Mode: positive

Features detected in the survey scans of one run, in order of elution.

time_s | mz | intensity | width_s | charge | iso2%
6 | 143.963 | 2.0e1 | 4 | - | -
9 | 114.971 | 1.5e1 | 4 | - | -
13 | 130.973 | 4.7e1 | 6 | - | -
13 | 145.935 | 2.7e1 | 5 | - | -
14 | 143.960 | 3.0e1 | 4 | - | -
16 | 159.966 | 1.6e1 | 5 | - | -
18 | 143.962 | 2.2e1 | 11 | - | -
19 | 258.881 | 1.8e1 | 4 | - | -
21 | 186.954 | 2.3e1 | 4 | - | -
23 | 158.001 | 2.5e1 | 7 | - | -
25 | 130.971 | 6.0e1 | 21 | - | -
25 | 158.961 | 7.5e1 | 6 | - | -
27 | 128.955 | 3.9e1 | 18 | - | -
29 | 112.963 | 1.5e1 | 6 | - | -
30 | 186.959 | 3.4e1 | 10 | - | -
30 | 117.940 | 2.3e1 | 12 | - | -
30 | 118.947 | 1.6e1 | 4 | - | -
32 | 117.938 | 2.0e1 | 14 | - | -
33 | 158.963 | 7.8e1 | 13 | - | -
37 | 158.010 | 1.9e1 | 4 | - | -
37 | 158.004 | 1.6e1 | 7 | - | -
38 | 186.954 | 2.6e1 | 9 | - | -
39 | 145.935 | 2.2e1 | 3 | - | -
41 | 146.167 | 4.3e1 | 4 | - | -
42 | 610.854 | 8.0e1 | 3 | - | -
42 | 498.880 | 6.2e1 | 3 | - | -
42 | 869.754 | 5.7e1 | 3 | - | -
42 | 105.010 | 3.2e1 | 5 | - | -
42 | 116.991 | 3.0e1 | 4 | - | -
42 | 354.915 | 2.9e1 | 3 | - | -
43 | 481.827 | 7.7e1 | 3 | - | -
43 | 244.863 | 7.0e1 | 4 | - | -
43 | 754.807 | 7.0e1 | 3 | - | -
43 | 411.901 | 6.8e1 | 4 | - | -
43 | 755.795 | 6.7e1 | 3 | - | -
43 | 703.742 | 6.3e1 | 3 | - | -
43 | 584.850 | 6.1e1 | 2 | 1 | -
43 | 786.743 | 5.6e1 | 5 | - | -
43 | 451.877 | 5.3e1 | 4 | - | -
43 | 499.867 | 5.2e1 | 4 | - | -
43 | 870.757 | 5.1e1 | 3 | - | -
43 | 787.735 | 4.5e1 | 3 | - | -
43 | 133.005 | 4.5e1 | 4 | - | -
43 | 901.715 | 4.2e1 | 3 | - | -
43 | 841.760 | 3.9e1 | 3 | - | -
43 | 752.795 | 3.8e1 | 3 | - | -
43 | 232.921 | 3.4e1 | 3 | - | -
43 | 538.848 | 3.3e1 | 4 | - | -
43 | 328.881 | 2.6e1 | 3 | - | -
43 | 570.795 | 2.3e1 | 3 | - | -
43 | 635.780 | 2.1e1 | 3 | - | -
43 | 156.015 | 2.0e1 | 3 | - | -
43 | 756.785 | 6.4e1 | 3 | - | -
43 | 615.822 | 6.0e1 | 3 | - | -
43 | 301.890 | 5.8e1 | 4 | - | -
43 | 482.827 | 5.2e1 | 3 | - | -
43 | 123.044 | 4.4e1 | 4 | - | -
43 | 110.321 | 4.4e1 | 3 | - | -
43 | 117.952 | 4.2e1 | 3 | - | -
43 | 130.024 | 4.1e1 | 4 | - | -
43 | 758.767 | 3.8e1 | 4 | - | -
43 | 367.858 | 3.4e1 | 3 | - | -
43 | 368.867 | 2.8e1 | 4 | - | -
43 | 149.955 | 2.4e1 | 4 | - | -
43 | 678.775 | 2.3e1 | 3 | - | -
43 | 369.852 | 2.2e1 | 3 | - | -
43 | 145.943 | 1.9e1 | 4 | - | -
44 | 452.872 | 6.2e1 | 2 | - | -
44 | 100.030 | 5.5e1 | 5 | - | -
44 | 327.882 | 4.9e1 | 2 | - | -
44 | 558.809 | 4.3e1 | 4 | - | -
44 | 583.853 | 4.2e1 | 3 | - | -
44 | 928.709 | 2.9e1 | 4 | - | -
44 | 110.266 | 2.6e1 | 3 | - | -
44 | 986.714 | 1.7e1 | 4 | - | -
44 | 972.687 | 1.6e1 | 4 | - | -
44 | 1012.693 | 1.6e1 | 3 | - | -
44 | 300.892 | 7.2e1 | 4 | - | -
44 | 129.032 | 5.4e1 | 5 | - | -
44 | 697.811 | 1.8e1 | 3 | - | -
47 | 358.819 | 7.2e1 | 3 | - | -
47 | 276.864 | 6.5e1 | 3 | - | -
47 | 960.424 | 8.2e1 | 3 | - | -
47 | 804.507 | 7.7e1 | 2 | - | -
47 | 636.601 | 7.6e1 | 3 | - | -
48 | 953.412 | 4.4e1 | 2 | - | -
50 | 296.057 | 6.1e1 | 3 | - | -
51 | 131.056 | 7.6e1 | 3 | - | -
51 | 472.838 | 4.7e1 | 4 | - | -
51 | 304.143 | 3.3e1 | 5 | - | -
51 | 149.066 | 8.1e1 | 3 | - | -
51 | 120.069 | 5.6e1 | 7 | - | -
52 | 203.053 | 4.6e1 | 4 | - | -
52 | 127.046 | 3.3e1 | 3 | - | -
53 | 277.023 | 2.7e1 | 3 | - | -
55 | 111.049 | 6.3e1 | 2 | - | -
55 | 462.159 | 6.0e1 | 4 | - | -
56 | 484.087 | 7.7e1 | 3 | - | -
56 | 261.028 | 6.3e1 | 4 | - | -
56 | 109.032 | 5.8e1 | 3 | - | -
56 | 259.076 | 4.7e1 | 3 | - | -
56 | 350.059 | 3.6e1 | 2 | - | -
56 | 1209.260 | 7.7e1 | 3 | - | -
56 | 364.051 | 6.8e1 | 3 | - | -
56 | 696.680 | 4.6e1 | 3 | 2 | -
56 | 175.110 | 3.9e1 | 2 | - | -
56 | 381.522 | 3.0e1 | 5 | - | -
56 | 433.154 | 2.7e1 | 3 | - | -
56 | 631.109 | 2.2e1 | 3 | - | -
57 | 261.031 | 8.1e1 | 5 | - | -
57 | 712.144 | 6.6e1 | 4 | - | -
57 | 867.716 | 6.1e1 | 3 | - | -
57 | 696.668 | 5.9e1 | 4 | 2 | -
57 | 673.138 | 4.2e1 | 3 | - | -
57 | 577.076 | 2.5e1 | 5 | - | -
57 | 279.039 | 7.3e1 | 3 | - | -
57 | 541.099 | 6.5e1 | 4 | - | -
57 | 525.629 | 5.9e1 | 4 | - | -
57 | 1067.221 | 5.9e1 | 3 | - | -
57 | 354.091 | 5.5e1 | 6 | - | -
57 | 558.057 | 5.1e1 | 8 | - | -
57 | 414.028 | 3.2e1 | 3 | - | -
57 | 106.054 | 2.8e1 | 9 | - | -
57 | 709.160 | 2.8e1 | 4 | - | -
58 | 1139.156 | 6.3e1 | 4 | - | -
58 | 799.079 | 5.9e1 | 4 | - | -
58 | 1545.215 | 3.5e1 | 5 | - | -
58 | 807.122 | 2.8e1 | 8 | - | -
58 | 133.063 | 1.9e1 | 13 | - | -
58 | 1543.220 | 6.7e1 | 6 | - | -
58 | 1527.231 | 3.2e1 | 3 | - | -
58 | 1202.153 | 3.0e1 | 3 | - | -
58 | 116.040 | 1.8e1 | 10 | - | -
59 | 1581.204 | 3.2e1 | 5 | - | -
59 | 1528.210 | 2.0e1 | 3 | - | -
59 | 778.067 | 1.7e1 | 5 | - | -
59 | 169.013 | 8.0e1 | 4 | - | -
59 | 1003.052 | 2.3e1 | 3 | - | -
60 | 911.175 | 4.4e1 | 4 | - | -
60 | 569.078 | 4.2e1 | 5 | - | -
60 | 874.013 | 3.1e1 | 7 | - | -
60 | 517.982 | 2.5e1 | 6 | - | -
60 | 531.033 | 1.9e1 | 3 | - | -
60 | 1203.122 | 3.1e1 | 4 | - | -
60 | 1583.160 | 2.2e1 | 3 | - | -
60 | 105.118 | 1.6e1 | 5 | - | -
61 | 805.119 | 7.4e1 | 8 | - | -
61 | 777.053 | 3.2e1 | 5 | - | -
61 | 1240.059 | 1.8e1 | 3 | - | -
61 | 494.982 | 3.3e1 | 4 | - | -
61 | 839.057 | 2.2e1 | 3 | - | -
61 | 708.166 | 2.1e1 | 6 | - | -
61 | 131.052 | 1.7e1 | 4 | - | -
62 | 836.067 | 3.9e1 | 6 | - | -
62 | 475.163 | 2.2e1 | 3 | - | -
62 | 739.099 | 6.6e1 | 8 | - | -
62 | 837.069 | 6.3e1 | 9 | - | -
62 | 724.154 | 4.2e1 | 3 | - | -
62 | 491.150 | 3.0e1 | 4 | - | -
62 | 343.104 | 1.6e1 | 5 | - | -
63 | 541.105 | 2.8e1 | 3 | 2 | -
63 | 1202.142 | 2.3e1 | 2 | - | -
63 | 477.130 | 2.2e1 | 4 | - | -
63 | 544.077 | 1.9e1 | 2 | - | -
63 | 576.058 | 5.7e1 | 8 | - | -
63 | 275.981 | 4.6e1 | 6 | - | -
63 | 836.058 | 4.4e1 | 6 | - | -
63 | 335.052 | 2.3e1 | 5 | - | -
63 | 526.133 | 1.6e1 | 3 | - | -
63 | 149.066 | 1.6e1 | 4 | - | -
64 | 261.037 | 4.6e1 | 4 | - | -
64 | 463.043 | 2.7e1 | 5 | - | -
64 | 145.053 | 2.5e1 | 3 | - | -
65 | 396.016 | 7.3e1 | 23 | 1 | -
65 | 494.991 | 3.9e1 | 15 | - | -
65 | 175.115 | 2.2e1 | 4 | - | -
65 | 305.122 | 1.8e1 | 6 | - | -
66 | 275.985 | 5.5e1 | 7 | - | -
66 | 739.106 | 2.6e1 | 4 | - | -
66 | 123.050 | 1.8e1 | 5 | - | -
66 | 138.058 | 2.7e1 | 5 | - | -
66 | 247.043 | 2.3e1 | 4 | - | -
67 | 323.988 | 1.9e1 | 3 | - | -
67 | 157.013 | 2.3e1 | 6 | - | -
68 | 322.955 | 2.3e1 | 4 | - | -
68 | 130.975 | 2.0e1 | 2 | - | -
69 | 486.015 | 2.0e1 | 4 | - | -
69 | 558.063 | 1.6e1 | 4 | - | -
70 | 476.132 | 4.3e1 | 9 | - | -
70 | 104.076 | 1.5e1 | 7 | - | -
70 | 145.054 | 2.4e1 | 4 | - | -
71 | 384.064 | 2.6e1 | 4 | - | -
71 | 305.986 | 2.1e1 | 3 | - | -
71 | 111.047 | 1.5e1 | 3 | - | -
72 | 543.089 | 7.0e1 | 4 | - | -
72 | 139.040 | 4.5e1 | 8 | - | -
72 | 145.052 | 2.3e1 | 8 | - | -
72 | 147.076 | 5.4e1 | 5 | - | -
73 | 175.120 | 1.5e1 | 6 | - | -
74 | 490.156 | 4.0e1 | 5 | - | -
74 | 115.042 | 1.5e1 | 3 | - | -
75 | 134.044 | 2.3e1 | 3 | - | -
75 | 397.020 | 3.4e1 | 12 | - | -
76 | 837.069 | 1.8e1 | 7 | - | -
76 | 577.068 | 1.6e1 | 2 | - | -
76 | 263.012 | 7.4e1 | 6 | - | -
76 | 275.988 | 6.3e1 | 7 | - | -
76 | 150.064 | 2.9e1 | 8 | - | -
76 | 739.119 | 2.4e1 | 4 | - | -
77 | 325.100 | 2.6e1 | 5 | - | -
78 | 127.044 | 5.0e1 | 17 | - | -
78 | 461.175 | 1.8e1 | 3 | - | -
78 | 174.075 | 1.7e1 | 3 | - | -
79 | 706.142 | 2.2e1 | 2 | - | -
79 | 115.042 | 1.9e1 | 7 | - | -
80 | 136.065 | 6.1e1 | 4 | - | -
80 | 503.178 | 4.9e1 | 2 | - | -
80 | 134.048 | 2.3e1 | 6 | - | -
80 | 544.048 | 1.9e1 | 5 | - | -
80 | 124.045 | 5.6e1 | 3 | - | -
80 | 396.018 | 3.5e1 | 2 | - | -
81 | 175.107 | 2.1e1 | 4 | - | -
81 | 305.986 | 1.7e1 | 4 | - | -
81 | 589.033 | 2.7e1 | 4 | - | -
82 | 113.971 | 1.8e1 | 10 | - | -
83 | 269.964 | 1.7e1 | 4 | - | -
83 | 130.977 | 1.5e1 | 5 | - | -
84 | 157.013 | 2.8e1 | 4 | - | -
84 | 128.954 | 2.2e1 | 8 | - | -
84 | 158.961 | 2.1e1 | 5 | - | -
85 | 165.056 | 7.0e1 | 6 | - | -
85 | 123.052 | 7.8e1 | 8 | - | -
85 | 175.025 | 2.5e1 | 5 | - | -
85 | 492.150 | 2.2e1 | 5 | - | -
86 | 182.077 | 1.6e1 | 5 | - | -
86 | 104.060 | 4.6e1 | 6 | - | -
87 | 152.062 | 1.7e1 | 4 | - | -
89 | 601.040 | 3.0e1 | 5 | - | -
89 | 464.950 | 2.8e1 | 4 | - | -
89 | 461.948 | 7.9e1 | 3 | - | -
89 | 125.026 | 6.6e1 | 5 | - | -
90 | 227.013 | 8.1e1 | 3 | - | -
90 | 141.021 | 7.2e1 | 4 | - | -
90 | 143.035 | 7.1e1 | 4 | - | -
90 | 405.963 | 6.6e1 | 5 | - | -
90 | 222.055 | 6.1e1 | 3 | - | -
90 | 228.045 | 5.1e1 | 4 | - | -
90 | 247.126 | 3.3e1 | 3 | - | -
90 | 170.020 | 2.6e1 | 5 | - | -
90 | 450.963 | 6.8e1 | 3 | - | -
90 | 420.997 | 3.8e1 | 4 | - | -
90 | 123.010 | 2.5e1 | 4 | - | -
90 | 121.065 | 1.9e1 | 3 | - | -
91 | 409.003 | 5.8e1 | 4 | - | -
91 | 189.125 | 3.7e1 | 5 | - | -
91 | 263.961 | 2.9e1 | 4 | - | -
91 | 147.029 | 2.6e1 | 3 | - | -
91 | 248.031 | 2.0e1 | 5 | - | -
91 | 157.015 | 5.5e1 | 4 | - | -
91 | 338.170 | 3.2e1 | 4 | - | -
91 | 215.015 | 2.8e1 | 5 | - | -
91 | 365.983 | 2.5e1 | 5 | - | -
91 | 175.027 | 2.3e1 | 4 | - | -
91 | 145.053 | 1.6e1 | 7 | - | -
92 | 230.991 | 3.9e1 | 3 | - | -
92 | 451.969 | 1.5e1 | 3 | - | -
93 | 187.105 | 1.6e1 | 8 | - | -
93 | 229.148 | 7.2e1 | 5 | - | -
94 | 148.063 | 4.2e1 | 5 | - | -
94 | 127.042 | 2.0e1 | 3 | - | -
94 | 188.090 | 1.9e1 | 3 | - | -
95 | 104.112 | 3.0e1 | 5 | - | -
95 | 130.974 | 2.3e1 | 6 | - | -
95 | 382.055 | 1.5e1 | 3 | - | -
96 | 228.965 | 4.9e1 | 7 | - | -
97 | 322.063 | 1.9e1 | 3 | - | -
98 | 256.124 | 5.4e1 | 6 | - | -
98 | 127.045 | 2.4e1 | 6 | - | -
99 | 348.065 | 2.0e1 | 5 | - | -
99 | 524.170 | 2.9e1 | 6 | - | -
99 | 396.010 | 1.9e1 | 4 | - | -
100 | 158.964 | 3.6e1 | 7 | - | -
100 | 275.983 | 2.6e1 | 10 | - | -
100 | 322.077 | 3.4e1 | 6 | - | -
100 | 643.128 | 1.8e1 | 4 | - | -
102 | 130.970 | 2.4e1 | 5 | - | -
104 | 127.041 | 2.3e1 | 3 | - | -
105 | 143.962 | 2.0e1 | 9 | - | -
105 | 330.041 | 1.6e1 | 2 | - | -
105 | 141.961 | 6.0e1 | 13 | - | -
106 | 158.967 | 3.7e1 | 6 | - | -
106 | 348.056 | 3.6e1 | 3 | - | -
107 | 524.163 | 3.7e1 | 12 | - | -
107 | 166.061 | 6.4e1 | 4 | - | -
107 | 121.070 | 4.8e1 | 6 | - | -
108 | 124.053 | 4.8e1 | 4 | - | -
108 | 696.040 | 6.5e1 | 3 | - | -
108 | 172.061 | 1.7e1 | 4 | - | -
109 | 158.962 | 4.9e1 | 8 | - | -
109 | 190.071 | 2.9e1 | 5 | - | -
109 | 128.956 | 2.8e1 | 8 | - | -
109 | 278.564 | 1.8e1 | 4 | - | -
109 | 556.096 | 1.6e1 | 4 | - | -
109 | 333.128 | 3.7e1 | 3 | - | -
110 | 130.972 | 2.6e1 | 5 | - | -
111 | 145.016 | 2.5e1 | 7 | - | -
112 | 229.149 | 7.9e1 | 5 | - | -
112 | 213.978 | 3.1e1 | 5 | - | -
112 | 137.084 | 2.8e1 | 5 | - | -
112 | 166.059 | 6.0e1 | 3 | - | -
112 | 205.034 | 6.0e1 | 5 | - | -
112 | 119.052 | 4.1e1 | 5 | - | -
113 | 524.171 | 6.8e1 | 5 | - | -
113 | 666.016 | 5.9e1 | 2 | - | -
113 | 189.956 | 3.5e1 | 4 | - | -
113 | 298.557 | 3.2e1 | 4 | - | -
113 | 152.057 | 5.5e1 | 4 | - | -
113 | 486.076 | 1.5e1 | 4 | - | -
114 | 130.970 | 2.8e1 | 4 | - | -
114 | 229.153 | 6.9e1 | 3 | - | -
114 | 275.006 | 5.0e1 | 5 | - | -
114 | 219.044 | 2.0e1 | 6 | - | -
115 | 189.122 | 3.9e1 | 3 | - | -
115 | 245.025 | 2.1e1 | 6 | - | -
115 | 188.053 | 2.1e1 | 4 | - | -
116 | 169.014 | 5.5e1 | 4 | - | -
116 | 205.030 | 5.5e1 | 4 | - | -
116 | 142.053 | 3.2e1 | 4 | - | -
116 | 145.014 | 2.3e1 | 3 | - | -
117 | 474.182 | 2.5e1 | 3 | - | -
117 | 133.110 | 4.5e1 | 4 | - | -
118 | 916.225 | 2.6e1 | 4 | - | -
118 | 121.067 | 1.5e1 | 5 | - | -
119 | 247.125 | 4.5e1 | 6 | - | -
119 | 613.107 | 2.3e1 | 4 | - | -
121 | 116.073 | 2.0e1 | 7 | - | -
121 | 233.150 | 3.2e1 | 3 | - | -
122 | 288.197 | 2.4e1 | 3 | - | -
122 | 193.127 | 1.9e1 | 3 | - | -
123 | 474.194 | 4.1e1 | 4 | - | -
123 | 113.972 | 3.9e1 | 5 | - | -
123 | 435.178 | 1.5e1 | 5 | - | -
124 | 186.079 | 2.8e1 | 5 | - | -
125 | 239.099 | 2.9e1 | 4 | - | -
125 | 158.002 | 1.5e1 | 3 | - | -
125 | 143.124 | 1.5e1 | 2 | - | -
126 | 261.135 | 7.6e1 | 3 | - | -
126 | 158.007 | 2.1e1 | 5 | - | -
126 | 241.149 | 4.6e1 | 5 | - | -
126 | 171.025 | 1.9e1 | 7 | - | -
126 | 221.091 | 1.8e1 | 3 | - | -
127 | 334.148 | 5.9e1 | 3 | - | -
127 | 184.057 | 3.6e1 | 4 | - | -
127 | 307.068 | 1.7e1 | 3 | - | -
129 | 422.087 | 3.1e1 | 3 | - | -
129 | 464.055 | 2.3e1 | 9 | - | -
130 | 478.082 | 5.2e1 | 3 | - | -
130 | 128.955 | 3.8e1 | 17 | - | -
131 | 481.091 | 1.5e1 | 3 | - | -
131 | 574.093 | 3.1e1 | 6 | - | -
131 | 268.102 | 3.0e1 | 5 | - | -
133 | 150.056 | 6.1e1 | 3 | - | -
133 | 186.958 | 1.8e1 | 5 | - | -
134 | 269.112 | 4.4e1 | 4 | - | -
135 | 206.101 | 2.2e1 | 4 | - | -
136 | 160.077 | 8.0e1 | 3 | - | -
136 | 161.082 | 1.7e1 | 3 | - | -
136 | 203.136 | 4.7e1 | 3 | - | -
136 | 335.121 | 4.7e1 | 3 | - | -
139 | 388.205 | 4.3e1 | 3 | - | -
139 | 268.101 | 1.8e1 | 3 | - | -
140 | 130.972 | 4.5e1 | 26 | - | -
140 | 243.045 | 1.9e1 | 3 | - | -
141 | 111.024 | 1.5e1 | 7 | - | -
142 | 314.171 | 3.2e1 | 5 | - | -
143 | 179.048 | 3.6e1 | 6 | - | -
143 | 158.008 | 2.4e1 | 5 | - | -
144 | 158.964 | 7.8e1 | 27 | - | -
144 | 217.154 | 7.6e1 | 3 | - | -
145 | 215.137 | 3.2e1 | 6 | - | -
145 | 162.026 | 1.7e1 | 7 | - | -
146 | 102.022 | 1.7e1 | 3 | - | -
146 | 130.970 | 4.7e1 | 5 | - | -
146 | 389.198 | 1.7e1 | 4 | - | -
147 | 158.005 | 3.3e1 | 6 | - | -
148 | 215.133 | 2.2e1 | 7 | - | -
148 | 128.956 | 4.9e1 | 11 | - | -
149 | 452.146 | 4.6e1 | 4 | - | -
150 | 279.092 | 5.0e1 | 3 | - | -
150 | 247.957 | 5.0e1 | 4 | - | -
150 | 116.076 | 2.7e1 | 4 | - | -
151 | 219.965 | 7.3e1 | 4 | - | -
151 | 189.955 | 3.7e1 | 4 | - | -
151 | 171.029 | 3.3e1 | 3 | - | -
153 | 131.053 | 5.7e1 | 3 | - | -
153 | 149.063 | 4.3e1 | 3 | - | -
153 | 103.058 | 2.8e1 | 3 | - | -
153 | 746.312 | 1.5e1 | 4 | - | -
154 | 128.958 | 3.4e1 | 9 | - | -
155 | 348.164 | 2.1e1 | 4 | - | -
